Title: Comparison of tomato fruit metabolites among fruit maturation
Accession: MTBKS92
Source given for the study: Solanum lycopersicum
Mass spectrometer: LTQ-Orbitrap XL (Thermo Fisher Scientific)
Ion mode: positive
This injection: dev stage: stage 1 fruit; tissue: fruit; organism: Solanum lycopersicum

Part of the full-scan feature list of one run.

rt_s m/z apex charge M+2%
3157 327.072 6.4e4 - -
3157 235.170 4.0e4 - -
3161 776.573 5.6e4 - -
3163 297.242 5.6e4 - -
3163 733.550 4.9e4 - -
3163 327.057 3.2e4 - -
3165 199.176 5.7e4 - -
3165 235.187 4.1e4 - -
3165 577.990 3.0e4 - -
3167 199.174 6.4e4 - -
3167 577.706 3.9e4 - -
3167 577.805 3.0e4 - -
3169 732.547 1.4e5 - -
3169 235.175 4.8e4 - -
3169 279.232 3.4e4 - -
3171 578.079 3.7e4 - -
3175 578.113 3.7e4 - -
3179 424.363 2.1e5 1 -
3179 199.180 7.9e4 - -
3179 407.337 6.8e4 1 -
3179 235.176 6.6e4 - -
3179 578.177 3.2e4 - -
3181 327.081 3.7e4 - -
3181 451.363 3.2e4 - -
3182 336.311 5.9e4 - -
3184 195.088 1.7e5 - -
3184 201.008 3.6e4 - -
3186 380.337 7.6e4 - -
3188 319.284 6.9e4 1 -
3188 151.097 6.5e4 - -
3190 363.310 1.2e5 - -
3190 195.123 4.4e4 - -
3190 577.922 3.6e4 - -
3190 107.070 3.4e4 - -
3190 578.128 2.9e4 - -
3192 327.066 6.0e4 - -
3196 235.184 1.1e5 1 -
3196 578.144 4.4e4 - -
3196 239.149 3.2e4 - -
3204 327.068 4.7e4 - -
3204 540.612 3.6e4 - -
3206 199.180 9.1e4 - -
3206 126.055 5.5e4 - -
3206 578.178 3.0e4 - -
3206 578.073 2.9e4 - -
3208 578.155 3.5e4 - -
3213 327.059 4.8e4 - -
3213 577.939 3.0e4 - -
3215 577.957 3.3e4 - -
3217 327.073 4.6e4 - -
3219 578.107 3.2e4 - -
3221 578.043 3.8e4 - -
3223 235.176 6.8e4 - -
3223 327.089 4.5e4 - -
3223 578.024 4.3e4 - -
3225 578.310 3.2e4 - -
3227 578.235 3.6e4 - -
3227 235.191 3.0e4 - -
3231 327.081 6.2e4 - -
3231 578.056 3.3e4 - -
3233 577.945 3.4e4 3 -
3235 235.185 8.8e4 - -
3238 577.814 2.9e4 - -
3240 577.933 3.0e4 - -
3244 199.185 5.6e4 - -
3244 578.011 3.5e4 - -
3246 577.880 3.3e4 - -
3249 237.221 6.0e4 - -
3249 219.211 4.5e4 - -
3251 190.052 2.9e4 - -
3253 578.048 3.4e4 - -
3255 469.393 4.1e4 - -
3255 190.056 3.6e4 - -
3255 578.180 3.4e4 - -
3255 190.060 3.1e4 - -
3255 190.071 3.1e4 - -
3255 578.169 3.0e4 - -
3255 190.057 3.0e4 - -
3255 190.051 3.0e4 - -
3255 578.096 2.9e4 - -
3255 190.061 2.9e4 - -
3258 327.121 3.9e4 - -
3258 578.107 3.4e4 - -
3258 578.083 3.2e4 - -
3260 468.389 1.6e5 - -
3260 235.175 5.0e4 - -
3262 424.363 1.6e5 1 -
3262 336.311 8.5e4 1 -
3262 199.182 7.2e4 - -
3262 407.337 6.2e4 1 -
3262 327.100 5.5e4 - -
3264 319.284 1.6e5 1 -
3264 380.337 8.6e4 1 -
3264 275.258 6.0e4 - -
3266 363.310 1.7e5 1 -
3266 327.107 6.4e4 - -
3266 307.991 3.3e4 - -
3267 192.066 3.0e4 - -
3269 578.248 3.5e4 - -
3277 578.026 3.2e4 - -
